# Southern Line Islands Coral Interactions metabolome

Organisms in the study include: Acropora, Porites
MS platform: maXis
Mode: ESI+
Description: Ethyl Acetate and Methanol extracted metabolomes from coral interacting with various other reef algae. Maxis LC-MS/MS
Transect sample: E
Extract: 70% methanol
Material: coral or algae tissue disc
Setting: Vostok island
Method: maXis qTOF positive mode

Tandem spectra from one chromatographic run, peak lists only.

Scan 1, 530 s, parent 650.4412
(590.3993, 100)
(591.3965, 71)
(648.3730, 64)
(647.4614, 57)
(149.1410, 52)
(123.1138, 51)
(401.8420, 51)
(278.8862, 48)
(315.1110, 48)
(251.1696, 45)
(284.1544, 45)
(344.1641, 45)
(355.0607, 45)
(396.2877, 45)
(431.2596, 45)
(271.1496, 44)
(353.2366, 44)
(365.2132, 44)

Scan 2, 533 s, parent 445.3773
(389.2270, 100)
(164.1552, 95)
(357.7545, 90)
(141.0538, 86)
(123.1137, 80)
(199.0272, 78)
(336.2241, 78)
(399.2328, 78)
(127.1164, 76)
(181.0498, 76)
(279.1154, 76)
(429.3683, 76)
(289.2124, 75)
(369.3094, 75)
(139.0764, 73)
(158.9918, 73)
(297.2090, 73)
(319.2368, 73)

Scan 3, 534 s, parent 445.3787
(443.3521, 100)
(313.2058, 82)
(124.1250, 78)
(126.1667, 78)
(291.1226, 78)
(202.9974, 77)
(150.1415, 75)
(203.0257, 75)
(136.1230, 74)
(217.0394, 74)
(442.3715, 72)
(294.3098, 71)
(321.2419, 71)
(387.2145, 71)
(173.1256, 68)
(235.1354, 68)
(305.1428, 68)
(325.9213, 68)

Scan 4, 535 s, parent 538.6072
(536.5800, 100)
(536.6132, 76)
(536.3510, 25)
(502.2921, 19)
(165.0949, 18)
(386.7805, 17)
(114.8819, 17)
(310.3557, 17)
(301.2094, 16)
(390.3074, 16)
(414.7752, 16)
(155.8503, 16)
(162.9410, 16)
(518.4290, 16)
(141.0550, 15)
(259.1747, 15)
(263.1244, 15)
(267.1299, 15)

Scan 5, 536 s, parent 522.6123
(519.2954, 100)
(465.5175, 92)
(109.1003, 87)
(216.1102, 77)
(188.0818, 76)
(133.0838, 73)
(317.6765, 73)
(161.1316, 72)
(512.8278, 71)
(520.2819, 71)
(207.0950, 69)
(373.3083, 69)
(123.1155, 68)
(461.3110, 64)
(150.0703, 63)
(330.8904, 63)
(179.1874, 61)
(271.3190, 60)

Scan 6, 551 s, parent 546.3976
(477.3123, 100)
(544.4374, 42)
(543.4288, 27)
(260.1460, 23)
(478.3253, 23)
(457.2693, 21)
(109.1088, 20)
(97.0542, 20)
(477.3768, 19)
(525.3482, 19)
(111.1184, 19)
(194.9956, 19)
(485.3923, 19)
(163.1160, 18)
(376.3297, 18)
(335.1622, 18)
(459.3643, 18)
(355.2810, 18)

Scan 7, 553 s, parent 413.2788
(301.1403, 100)
(189.0161, 68)
(411.3432, 53)
(109.1027, 35)
(171.0050, 28)
(341.2053, 28)
(190.0197, 27)
(171.1331, 24)
(250.0317, 24)
(302.1487, 24)
(123.0826, 21)
(169.0901, 21)
(371.1396, 20)
(95.0820, 20)
(303.1397, 19)
(237.1762, 19)
(410.4835, 18)
(126.0973, 18)

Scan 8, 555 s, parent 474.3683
(361.1932, 100)
(153.0542, 76)
(362.2305, 62)
(365.1910, 41)
(362.1958, 30)
(171.0647, 29)
(305.1294, 29)
(417.2993, 24)
(125.0586, 19)
(135.0426, 18)
(418.3081, 16)
(251.1113, 14)
(249.0648, 14)
(472.3344, 13)
(366.1977, 13)
(306.1349, 13)
(253.0725, 12)
(172.1137, 12)

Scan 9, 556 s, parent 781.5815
(413.2670, 100)
(391.2822, 88)
(414.2684, 29)
(392.2837, 18)
(393.2970, 9)
(301.1436, 4)
(415.2711, 3)
(431.2766, 2)
(184.0768, 2)
(415.3579, 2)
(473.3229, 2)

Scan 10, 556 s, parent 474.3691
(361.1914, 100)
(362.2286, 49)
(305.1287, 49)
(362.1943, 21)
(153.0564, 13)
(472.3399, 13)
(365.1965, 12)
(250.1082, 12)
(306.1300, 12)
(360.2154, 11)
(363.2326, 11)
(171.0647, 10)
(471.3777, 9)
(417.2513, 7)
(417.2934, 7)
(249.0746, 7)
(398.4861, 6)
(389.2119, 6)

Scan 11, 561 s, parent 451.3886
(114.0920, 100)
(365.3163, 37)
(137.1260, 31)
(143.0503, 30)
(155.1209, 29)
(164.0993, 26)
(157.1004, 26)
(210.1144, 26)
(97.9448, 25)
(303.3131, 25)
(435.3368, 25)
(123.1161, 24)
(149.1414, 24)
(214.2515, 24)
(135.1151, 24)
(177.1586, 24)
(337.1486, 24)
(423.2338, 24)

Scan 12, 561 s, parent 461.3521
(148.1113, 100)
(121.1015, 72)
(459.2482, 53)
(459.3557, 45)
(459.4112, 44)
(222.1122, 42)
(194.1198, 41)
(401.2522, 41)
(166.1194, 39)
(394.2878, 38)
(176.1084, 32)
(400.3318, 31)
(443.2501, 29)
(215.1356, 27)
(292.1598, 27)
(125.0917, 26)
(147.1136, 26)
(376.2771, 26)

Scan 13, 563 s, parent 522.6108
(481.2878, 100)
(520.3538, 96)
(357.3168, 78)
(519.3214, 66)
(430.4860, 63)
(519.0538, 61)
(162.1111, 56)
(135.0036, 52)
(357.8067, 52)
(254.2989, 49)
(195.1375, 48)
(478.4969, 47)
(153.1313, 45)
(178.1209, 45)
(296.3411, 45)
(185.1155, 44)
(189.0797, 44)
(270.3008, 44)

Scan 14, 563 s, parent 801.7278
(222.1110, 100)
(240.1207, 28)
(223.1160, 20)
(352.2451, 11)
(338.3403, 8)
(149.0926, 7)
(467.3145, 6)
(334.2362, 6)
(113.1293, 6)
(463.3256, 6)
(486.3712, 5)
(204.1005, 5)
(333.1213, 5)
(799.5060, 5)
(464.5249, 5)
(799.5496, 4)
(359.2236, 4)
(464.3738, 4)

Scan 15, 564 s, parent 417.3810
(193.0833, 100)
(295.2057, 95)
(349.1663, 87)
(116.0584, 84)
(127.0762, 84)
(113.0548, 82)
(176.0741, 80)
(361.2042, 80)
(236.1441, 78)
(332.1967, 78)
(109.0240, 76)
(333.1951, 76)
(112.0497, 75)
(158.0298, 75)
(248.1257, 75)
(192.0669, 73)
(249.1080, 73)
(284.3004, 73)

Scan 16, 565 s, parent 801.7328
(222.1119, 100)
(184.0708, 46)
(635.3810, 30)
(799.4833, 28)
(240.1228, 25)
(206.1491, 24)
(197.9423, 23)
(186.1214, 21)
(325.0027, 21)
(121.1103, 20)
(193.0750, 20)
(464.3806, 20)
(157.1004, 19)
(194.1119, 19)
(338.2008, 19)
(482.5349, 19)
(341.3056, 19)
(115.0720, 18)

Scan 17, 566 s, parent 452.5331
(260.2976, 100)
(236.1806, 96)
(133.0683, 95)
(203.1507, 95)
(90.9800, 89)
(215.2546, 87)
(437.3485, 87)
(109.0280, 84)
(111.0448, 84)
(126.1243, 84)
(166.1400, 82)
(152.0843, 80)
(225.0914, 80)
(257.3134, 80)
(280.2606, 80)
(371.1671, 80)
(450.3764, 80)
(137.0909, 79)

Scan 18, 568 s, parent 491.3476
(365.1900, 100)
(488.3786, 96)
(489.3847, 92)
(375.2462, 82)
(379.2053, 79)
(185.1216, 78)
(489.4191, 76)
(244.2125, 74)
(489.3059, 71)
(335.2211, 64)
(433.3780, 62)
(376.1065, 61)
(279.1652, 60)
(121.0640, 59)
(122.1043, 57)
(381.2227, 57)
(331.2572, 56)
(475.2801, 56)

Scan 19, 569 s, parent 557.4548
(284.2934, 100)
(485.3872, 28)
(226.9533, 18)
(555.4147, 18)
(285.2951, 15)
(554.3848, 14)
(443.3960, 13)
(158.9566, 13)
(169.0865, 12)
(251.0590, 12)
(289.1105, 12)
(189.1265, 11)
(275.0998, 11)
(389.3204, 11)
(108.9012, 11)
(271.2595, 10)
(554.8620, 10)
(115.0014, 10)

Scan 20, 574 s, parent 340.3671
(128.1067, 100)
(107.0814, 98)
(292.1858, 98)
(134.0385, 97)
(97.1051, 92)
(171.1563, 82)
(103.0983, 81)
(135.1122, 74)
(338.3421, 71)
(221.1071, 68)
(181.1565, 66)
(93.0666, 65)
(102.0891, 65)
(270.3070, 63)
(275.1157, 56)
(240.2377, 55)
(338.2737, 55)
(162.9965, 53)

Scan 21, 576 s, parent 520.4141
(250.1440, 100)
(278.1358, 28)
(191.1049, 16)
(251.1447, 15)
(296.1517, 15)
(149.1014, 14)
(279.1390, 14)
(409.2704, 13)
(518.4321, 13)
(408.2730, 13)
(209.1161, 12)
(232.1358, 12)
(517.3489, 12)
(518.4716, 12)
(163.1088, 11)
(517.4608, 10)
(190.1217, 8)
(362.2707, 8)

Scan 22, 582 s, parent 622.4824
(578.2444, 100)
(620.3931, 75)
(620.4617, 60)
(155.0689, 58)
(620.3572, 58)
(191.1853, 52)
(620.5496, 52)
(620.3785, 51)
(123.0764, 50)
(617.0591, 49)
(618.9640, 48)
(418.2816, 46)
(551.2672, 46)
(619.3751, 45)
(619.4665, 43)
(151.0748, 42)
(181.0474, 42)
(392.2885, 42)

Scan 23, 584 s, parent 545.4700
(543.4368, 100)
(457.4441, 88)
(527.4404, 77)
(543.3783, 77)
(543.5260, 71)
(388.1489, 70)
(543.3143, 66)
(123.0456, 63)
(264.1787, 62)
(289.2112, 61)
(137.1331, 56)
(361.2613, 54)
(207.1049, 52)
(432.3523, 52)
(453.2881, 52)
(153.0532, 51)
(485.1177, 51)
(421.2425, 50)

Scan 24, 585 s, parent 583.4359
(225.0764, 100)
(207.0665, 23)
(226.0740, 15)
(179.0720, 13)
(161.0577, 12)
(243.9433, 11)
(581.3843, 10)
(254.1766, 9)
(197.0834, 8)
(299.1427, 7)
(135.0412, 7)
(281.1379, 7)
(93.0114, 6)
(525.4283, 6)
(583.4388, 5)
(432.3647, 5)
(208.0676, 5)
(227.0896, 5)

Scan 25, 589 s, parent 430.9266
(226.9501, 100)
(158.9625, 59)
(429.3254, 35)
(429.2558, 20)
(338.7713, 14)
(200.1427, 13)
(223.0912, 13)
(361.1796, 13)
(373.2966, 13)
(229.1758, 12)
(388.1308, 12)
(277.1443, 12)
(365.2344, 12)
(117.0914, 11)
(384.3249, 11)
(100.0473, 11)
(175.1026, 11)
(362.2319, 11)

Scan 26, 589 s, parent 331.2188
(275.1582, 100)
(235.0919, 74)
(329.1981, 69)
(278.2106, 67)
(229.1035, 66)
(203.1527, 64)
(260.8555, 62)
(248.0805, 48)
(230.0655, 44)
(315.1839, 39)
(211.0202, 26)
(213.2319, 26)
(180.8269, 10)

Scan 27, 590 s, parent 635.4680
(633.4346, 100)
(226.9515, 75)
(158.9628, 16)
(151.0304, 12)
(572.5340, 11)
(201.1271, 11)
(520.3198, 11)
(523.3228, 11)
(633.5197, 11)
(503.3060, 10)
(632.4313, 10)
(207.1327, 10)
(144.0800, 9)
(243.0721, 9)
(430.9199, 9)
(521.3159, 9)
(535.3314, 9)
(291.1528, 9)

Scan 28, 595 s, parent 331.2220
(329.2007, 100)
(225.0667, 88)
(201.8500, 86)
(268.1190, 86)
(313.1627, 81)
(150.1216, 71)
(119.0835, 64)
(215.1137, 57)
(316.2592, 48)

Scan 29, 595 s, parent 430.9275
(158.9622, 100)
(226.9470, 60)
(345.2719, 48)
(329.2092, 34)
(375.2459, 33)
(307.1165, 32)
(313.2965, 32)
(150.0899, 31)
(277.1761, 31)
(181.0841, 29)
(291.2407, 29)
(275.0825, 29)
(191.0826, 27)
(304.2318, 27)
(374.2089, 27)
(429.2498, 27)
(293.1357, 27)
(319.1576, 27)

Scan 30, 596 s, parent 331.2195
(148.1094, 100)
(119.0901, 81)
(202.0058, 77)
(176.1132, 75)
(203.1021, 75)
(223.1482, 73)
(261.1133, 69)
(273.1124, 69)
(201.1045, 67)
(245.1150, 67)
(328.3652, 58)
(273.1684, 54)
(187.1089, 27)
(189.1345, 23)
(75.9745, 12)
